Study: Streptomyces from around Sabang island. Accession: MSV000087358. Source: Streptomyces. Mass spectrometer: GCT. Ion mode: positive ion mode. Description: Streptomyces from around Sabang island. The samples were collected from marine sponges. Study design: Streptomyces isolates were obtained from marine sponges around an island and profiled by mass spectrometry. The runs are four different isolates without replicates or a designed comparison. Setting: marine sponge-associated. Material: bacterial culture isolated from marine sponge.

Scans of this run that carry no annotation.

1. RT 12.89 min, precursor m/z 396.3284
HIGH (above 40% of base peak): 396.325. MID (10-40%): 98.092. LOW (below 10%): 394.305,380.295,99.096,381.299,105.068,107.082.

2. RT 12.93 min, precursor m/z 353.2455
HIGH (above 40% of base peak): 351.220,105.067,117.073,334.183,336.162,121.026,112.041. MID (10-40%): 126.031,309.272,277.099,335.137,107.075,287.140,307.194,125.069,271.162,120.044,140.029,311.288,114.036,145.064,274.191,261.156,283.089,297.314,334.086,180.079,256.165,270.102,257.144,262.098,308.177,164.067,279.016,144.089,268.149.

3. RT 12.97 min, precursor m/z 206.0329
HIGH (above 40% of base peak): 121.028,129.991,103.047,104.050. MID (10-40%): 97.067,123.050,105.026,109.060,111.988,94.022,120.055,116.069,119.072,133.157,91.049. LOW (below 10%): 114.926,106.042.

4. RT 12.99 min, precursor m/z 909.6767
HIGH (above 40% of base peak): 399.343,398.340,400.347. LOW (below 10%): 401.351,399.967,399.100.

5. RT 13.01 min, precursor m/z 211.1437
HIGH (above 40% of base peak): 115.051,103.052. MID (10-40%): 109.095,96.082,106.059,98.053,154.065,153.077,130.071,94.989,122.124,116.055,143.055,168.061,95.076,127.053,149.135,108.041,119.046,121.078,113.045,114.091.

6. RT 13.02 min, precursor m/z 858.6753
HIGH (above 40% of base peak): 398.342. MID (10-40%): 399.344,400.349. LOW (below 10%): 399.131,397.191,398.176,483.110,486.288,464.296,398.093,517.236,99.044,241.073,426.154,465.309,381.122,428.279,832.290,345.036,723.236,494.150,364.129,437.299,481.397,602.251,179.065,401.166,519.200,310.095,600.299,382.168,482.327,515.284,396.191,696.254,289.114.

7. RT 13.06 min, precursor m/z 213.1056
HIGH (above 40% of base peak): 91.051,115.059,103.051,104.050. MID (10-40%): 98.053,129.038,128.063,113.036,111.073,112.027,170.094,95.056,145.056,97.037,157.073,117.050,116.057,109.090,140.120,126.046. LOW (below 10%): 104.892,102.955.

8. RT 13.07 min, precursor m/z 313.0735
HIGH (above 40% of base peak): 298.045. MID (10-40%): 107.088,277.216,299.050,93.066,119.051,269.036,242.055,91.058,118.057,100.069. LOW (below 10%): 297.042,95.076,106.048,103.054,293.119,147.104,184.070,137.007,115.068,113.051,147.021,267.087,296.140,93.999,233.041,154.072,277.084,110.128,255.035,125.118,137.103,178.182,275.185,144.051,122.105.

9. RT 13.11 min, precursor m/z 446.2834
HIGH (above 40% of base peak): 444.330,105.065,430.139. MID (10-40%): 100.074,428.157,410.252,353.117,316.133,350.122,273.160,374.108,308.967,311.217,310.116,352.098,108.062,288.120,120.039,175.025,295.230,276.118,396.323,413.304,365.219,136.065,282.108,285.137,335.232,388.119,299.100,354.138,376.253,398.204,164.030,310.035,318.219.

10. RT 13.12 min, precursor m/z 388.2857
HIGH (above 40% of base peak): 105.067,369.118,117.069,341.246,370.259,343.173,343.059,296.130,295.154,386.314,130.067,281.176. MID (10-40%): 308.079,133.062,325.240,103.048,121.064,336.239,119.026,132.042,369.213,286.091,328.125,352.248,357.106,372.202,120.031,108.016,112.035,337.077,351.084,271.039,272.076,293.215,307.063,329.094.

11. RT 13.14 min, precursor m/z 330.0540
HIGH (above 40% of base peak): 273.035,144.052,129.997,284.047,95.082,285.088,277.212. MID (10-40%): 116.063,109.099,313.070,328.180,105.062,261.077,118.073,131.076,107.092,145.049,275.188,120.077,286.070,111.989,185.080,289.135,93.026,276.216,119.075,312.165,141.009,293.209. LOW (below 10%): 285.249,121.056,129.060,99.043,328.299,94.060,110.031.

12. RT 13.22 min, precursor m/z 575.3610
HIGH (above 40% of base peak): 573.237,573.358,105.070,277.094,341.146,422.184,430.253,95.075,557.326,334.152,559.302,332.080,125.112,558.223,93.067,130.049,275.185,375.176,495.348,403.124,275.065,338.084,351.204,555.359,123.083,110.078,321.233,463.217,302.099,287.085,367.101,392.116,284.131,365.107,282.108,296.125.

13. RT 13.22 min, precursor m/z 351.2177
HIGH (above 40% of base peak): 351.213. MID (10-40%): 279.230,280.234. LOW (below 10%): 335.174,105.028,349.188,277.062,334.212,121.088,318.160,286.089,263.190,292.247,285.180,116.013,331.107,305.090,333.277,136.977,332.076,153.123,108.053,313.089,329.349,311.103,281.113,324.222,111.078,120.047,131.084,294.260,255.177,274.089,281.193,284.093,333.052.

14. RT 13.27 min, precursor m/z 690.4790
HIGH (above 40% of base peak): 282.089,399.338,420.304,364.205,344.121,688.392,473.393,438.335,494.275,360.144,414.204,491.400,400.359,387.169,391.196,291.190,363.183,305.105,265.088,352.202,320.161,294.129,434.075,346.119,687.299,305.252,335.264,307.147,436.046,447.332,584.106,410.200,484.198,267.126,401.352,130.031.

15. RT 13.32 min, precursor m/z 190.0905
HIGH (above 40% of base peak): 130.058,94.026,102.047. MID (10-40%): 109.098,105.031,111.971,103.994,172.070,103.047. LOW (below 10%): 176.154,113.988.

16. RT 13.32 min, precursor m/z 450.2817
HIGH (above 40% of base peak): 450.279. MID (10-40%): 448.246,448.136,432.163,419.158,331.142,120.072. LOW (below 10%): 272.095,355.192,433.065,313.100,415.283,326.150,266.099,251.189,87.037,262.089,291.191,107.088,430.175,321.160,353.175,368.119,374.184,421.177,435.158,431.721,290.142,308.090,317.169,155.127,298.151,391.182,411.253,310.144,370.138.

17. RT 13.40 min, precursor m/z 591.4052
HIGH (above 40% of base peak): 591.397,573.391. MID (10-40%): 555.374,574.392,556.371. LOW (below 10%): 575.398,537.360,100.036,538.349,500.311,557.379,335.240,94.063,328.130,120.083,130.042,571.343,263.179,589.361,312.131,337.204,372.066,483.202,519.364,289.105,299.100,496.081,574.613,491.375,277.135,576.121,473.383,97.038,361.162,390.105,301.081.

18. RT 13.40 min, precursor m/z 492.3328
HIGH (above 40% of base peak): 474.325,456.305. MID (10-40%): 475.317,438.297,335.233,316.202,475.162. LOW (below 10%): 457.311,439.306,281.118,353.255,315.133,476.316,338.111,369.199,309.113,490.325,302.156,326.247,277.215,476.165,459.296,434.174,464.213,273.087,490.159,474.142,436.310,458.291,419.094,317.207,119.063,275.191,343.265,421.320,355.100.

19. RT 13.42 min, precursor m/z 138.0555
HIGH (above 40% of base peak): 120.047. MID (10-40%): 45.599. LOW (below 10%): 90.776.

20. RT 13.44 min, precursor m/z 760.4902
HIGH (above 40% of base peak): 383.328,401.341,545.386. MID (10-40%): 384.331,402.349,546.382,325.113. LOW (below 10%): 563.398,365.317,403.349,133.099,385.327,326.121,581.399,107.079,119.084,109.024,564.367,113.091,477.398,127.034,256.218,743.435,327.126,91.048,462.127,97.027,298.106,317.113,145.048,255.207,416.143,757.216,433.127,491.334,509.369.

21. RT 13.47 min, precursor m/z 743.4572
HIGH (above 40% of base peak): 383.329,401.343. MID (10-40%): 545.388,402.343,384.326,415.219. LOW (below 10%): 427.273,715.414,403.340,443.240,123.113,401.149,325.169,285.124,418.171,683.367,321.107,546.365,130.055,481.168,321.188,351.211,337.221,366.326,285.024,331.138,339.172,353.240,381.170,394.253,707.241,278.108,396.226,440.158,474.115,145.044.

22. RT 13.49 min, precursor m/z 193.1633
HIGH (above 40% of base peak): 105.068,91.049,95.080. MID (10-40%): 118.071,103.047,119.084,107.048,112.088,92.048,98.101,131.092,175.156,109.078,134.104. LOW (below 10%): 150.127,146.102,96.091,123.078,90.946,93.065,121.097,107.103,115.071,135.057,111.072,106.068,133.092.

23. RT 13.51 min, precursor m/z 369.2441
HIGH (above 40% of base peak): 351.226,282.068,103.055,326.111,291.242,105.061,307.090,355.278,305.093,367.182,305.213,292.159. MID (10-40%): 98.094,353.241,120.038,123.074,127.972,306.164,351.852,109.094,324.124,143.101,283.074,333.102,350.149,253.105,301.072,342.091,352.097,310.109,354.211,147.078,277.203,337.136,259.970,265.164.

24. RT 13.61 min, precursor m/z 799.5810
HIGH (above 40% of base peak): 373.271,355.260,374.276,356.264. MID (10-40%): 375.292,391.251. LOW (below 10%): 392.258,394.183,319.245,357.279,338.260,393.226,354.248,91.048,262.200,376.166,313.217,550.884,353.252,395.161,379.168,299.211,371.258,279.212,339.249,413.179,336.163,447.202,307.048,377.240,325.158,516.181,758.290,136.056,314.278,395.314.

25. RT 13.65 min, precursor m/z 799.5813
HIGH (above 40% of base peak): 373.274,355.259. MID (10-40%): 374.276,356.265,337.252,393.128,391.185,375.286,394.157. LOW (below 10%): 376.114,395.183,392.213,477.396,354.238,358.159,488.328,344.729,392.134,320.230,329.085,640.288,346.125,792.833,344.196,347.086,260.125,341.687,447.200,450.208,377.131,626.188,415.310,331.106,348.089,110.094,363.939.

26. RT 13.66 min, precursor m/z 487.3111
HIGH (above 40% of base peak): 355.262. MID (10-40%): 356.259,373.270. LOW (below 10%): 105.062,485.232,471.307,426.302,285.236,435.362,133.101,371.256,374.260,469.167,268.085,357.262,373.078,348.093,107.118,147.040,455.355,313.203,327.270,441.304,352.080,109.094,166.022,337.259,353.235,446.208,280.050,316.166,379.302,377.139,310.196,320.124,338.154.

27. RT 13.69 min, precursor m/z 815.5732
HIGH (above 40% of base peak): 355.263,373.271. MID (10-40%): 391.282,356.267,374.275. LOW (below 10%): 392.285,337.252,799.566,800.567,407.275,375.276,408.290,313.210,781.567,338.254,371.253,477.399,414.336,299.200,357.262,319.245,273.179,105.066,390.269,353.249,261.190,391.145.

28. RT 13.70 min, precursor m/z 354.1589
HIGH (above 40% of base peak): 336.141. MID (10-40%): 120.079,105.067,118.063,164.075,103.051,107.081,119.080,121.094,337.135,337.250,91.049. LOW (below 10%): 352.206,338.272,319.238,109.098,131.077,259.170,273.201,145.089,301.209,106.091,129.065,83.057,96.085,290.256,299.215,117.017,147.065,311.140,339.244,94.066,278.178,295.108,317.181,226.152.

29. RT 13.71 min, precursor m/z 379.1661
HIGH (above 40% of base peak): 261.123,120.077. MID (10-40%): 262.122,91.052,377.263,132.043,363.160,121.081,92.056. LOW (below 10%): 336.132,94.064,315.158,104.047,361.127,269.184,319.109,316.102,325.205,327.231,104.876,307.030,315.043,287.136,309.214,311.147,357.338,133.055,305.208,313.084,108.045,111.044,130.078,134.090,264.121,277.199,290.079.

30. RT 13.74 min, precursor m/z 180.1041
HIGH (above 40% of base peak): 120.043,105.061,91.045,103.051,138.055,110.060,121.071,107.058,102.057. MID (10-40%): 113.054,147.061,123.115,122.057,164.118,117.060,118.060,106.040,136.072,151.078,112.033,93.062,120.942,104.950.

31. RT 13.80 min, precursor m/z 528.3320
HIGH (above 40% of base peak): 528.325. MID (10-40%): 526.290. LOW (below 10%): 331.098,508.350,509.346,382.317,513.173,511.316,495.163,472.326,121.057,302.107,296.128,357.237,350.149,263.073,454.332,122.071,154.069,301.153,277.127,281.148,291.099,309.149,391.086,94.038,342.103,482.177,277.061,306.085,494.277,510.215,125.086,398.311,511.122,283.102.

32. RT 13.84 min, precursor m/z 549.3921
HIGH (above 40% of base peak): 531.378,549.385. MID (10-40%): 513.363,532.379,102.086,495.352. LOW (below 10%): 453.340,514.362,105.064,506.336,356.262,332.082,317.225,349.138,413.320,376.125,533.377,493.400,114.053,547.296,547.444,532.200,530.315,280.081,412.318,319.193,281.106,467.120,496.343,531.203,107.082,303.154,381.100,103.086,468.228,497.345.

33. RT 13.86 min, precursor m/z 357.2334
HIGH (above 40% of base peak): 339.222. MID (10-40%): 105.066,297.092,355.257,279.080,295.091,307.193,130.156,324.094,100.042,132.041,109.111,338.145,341.225,125.999,267.106,290.122,240.189,342.161,317.991,283.112,136.115,169.066,282.069,282.185,315.108,323.193,107.077,130.077,254.080,258.224,287.252,297.196,313.161,328.138,337.118.

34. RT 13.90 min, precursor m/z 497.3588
HIGH (above 40% of base peak): 339.224,461.331,479.354. MID (10-40%): 105.031,495.285,481.161,319.194,460.265,342.243,477.389,477.177,317.083,355.154,362.295,464.135,433.194,357.238,478.174,281.181,297.194,336.051,301.246,325.136,277.080,422.242,436.282,459.303,441.265,95.078,396.325,416.323,331.081,349.210,250.148,300.337,366.313.

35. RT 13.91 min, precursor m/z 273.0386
HIGH (above 40% of base peak): 144.044,116.047,129.997,148.073,111.978. MID (10-40%): 107.049,109.055,105.064,103.052,89.034,134.065,106.067,104.045,95.080,117.045,97.025,166.040,149.080,115.047,271.087,119.082,130.062,145.046. LOW (below 10%): 125.057,113.077,135.072,132.058,257.025,120.878,139.073,129.013,124.148,188.015,111.867,130.896.

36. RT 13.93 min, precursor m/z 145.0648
HIGH (above 40% of base peak): 113.025,115.052,112.015. MID (10-40%): 89.032,90.860.

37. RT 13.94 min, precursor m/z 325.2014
HIGH (above 40% of base peak): 117.068,325.200. MID (10-40%): 115.053,307.182. LOW (below 10%): 323.190,118.071,105.061,145.066,308.189,280.139,281.181,263.191,277.144,117.864,289.188,92.051,289.120,281.130,114.037,143.065,291.076,289.262,112.033,163.120,188.081,130.053,305.104,97.052,146.062,91.038,275.085,293.165,132.059,107.061,278.147,291.227.

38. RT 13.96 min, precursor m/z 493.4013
HIGH (above 40% of base peak): 475.389. MID (10-40%): 457.376,476.393,458.368,107.085,439.372,491.236,491.363. LOW (below 10%): 308.114,120.051,456.217,374.124,353.084,324.122,100.075,362.165,102.089,422.318,373.169,398.061,125.090,130.036,323.108,295.229,462.166,319.083,325.081,418.180,357.126,364.199,101.080,104.049,335.243,145.100,330.136,434.290.

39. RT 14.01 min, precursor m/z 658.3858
HIGH (above 40% of base peak): 658.377. MID (10-40%): 136.060,323.179,354.229. LOW (below 10%): 353.231,656.324,414.326,405.262,387.244,358.173,327.211,120.044,424.188,335.212,352.223,354.136,366.189,349.227,355.210,389.281,298.088,392.112,357.165,303.128,377.262,640.379,378.154,290.121,295.219,415.327,253.157,348.150,276.086,312.130,326.200,308.178.

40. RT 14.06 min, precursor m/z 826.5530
HIGH (above 40% of base peak): 405.259,422.283,414.330,406.267. MID (10-40%): 424.174,369.242,351.237,423.290,352.232,370.253,389.263,407.263,387.254,388.252,436.245,425.286,497.289,371.243,416.350,323.245,277.070,324.228,499.264,130.056,353.246,421.807,384.101,367.082,333.215,343.213. LOW (below 10%): 205.933,420.041,484.119,387.973,404.200,354.247.
